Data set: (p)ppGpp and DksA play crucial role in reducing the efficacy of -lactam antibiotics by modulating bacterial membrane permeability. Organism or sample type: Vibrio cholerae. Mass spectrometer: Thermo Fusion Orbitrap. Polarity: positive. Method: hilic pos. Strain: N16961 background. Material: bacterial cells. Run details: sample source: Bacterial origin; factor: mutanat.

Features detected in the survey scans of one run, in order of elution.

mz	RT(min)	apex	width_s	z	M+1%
148.0968	1.93	1.5e4	14	-	-
91.9665	1.93	1.5e4	39	-	-
549.4880	1.93	5.8e3	18	-	-
232.2271	1.96	1.0e4	18	-	-
743.9821	1.96	8.3e3	34	-	-
728.5239	1.96	6.8e3	25	-	-
247.2268	1.96	6.2e3	35	-	-
217.1071	1.96	5.4e3	20	-	-
358.9800	1.99	7.5e4	234	-	-
739.9876	1.99	7.1e4	39	-	-
305.9764	1.99	2.1e4	37	-	-
716.0256	1.99	2.1e4	37	-	-
494.3242	1.99	1.7e4	11	-	-
736.9898	1.99	1.7e4	37	-	-
272.2949	1.99	1.1e4	14	-	-
727.5257	1.99	8.4e3	27	-	-
402.5168	1.99	7.3e3	18	-	-
491.2366	1.99	6.9e3	14	-	-
682.9903	1.99	6.5e3	32	-	-
625.9934	1.99	6.4e3	32	-	-
481.0232	1.99	5.9e3	11	-	-
161.0921	2.02	1.9e4	16	-	-
121.0397	2.02	1.6e4	27	-	-
482.3242	2.02	1.6e4	14	-	-
881.5431	2.02	1.6e4	34	-	-
714.0297	2.02	1.5e4	34	-	-
311.2581	2.02	1.1e4	16	-	-
567.5178	2.02	1.0e4	27	-	-
562.3436	2.02	9.4e3	34	-	-
430.0171	2.02	9.3e3	32	-	-
144.0656	2.02	8.2e3	20	-	-
466.9834	2.02	7.7e3	27	-	-
219.2085	2.02	7.1e3	11	-	-
415.9771	2.02	5.7e3	12	-	-
337.3143	2.02	5.3e3	32	-	-
139.0503	2.05	2.8e4	32	-	-
518.2646	2.05	2.8e4	14	1	23
721.5343	2.05	2.1e4	35	-	-
362.9739	2.05	2.0e4	44	-	-
303.9793	2.05	1.3e4	37	-	-
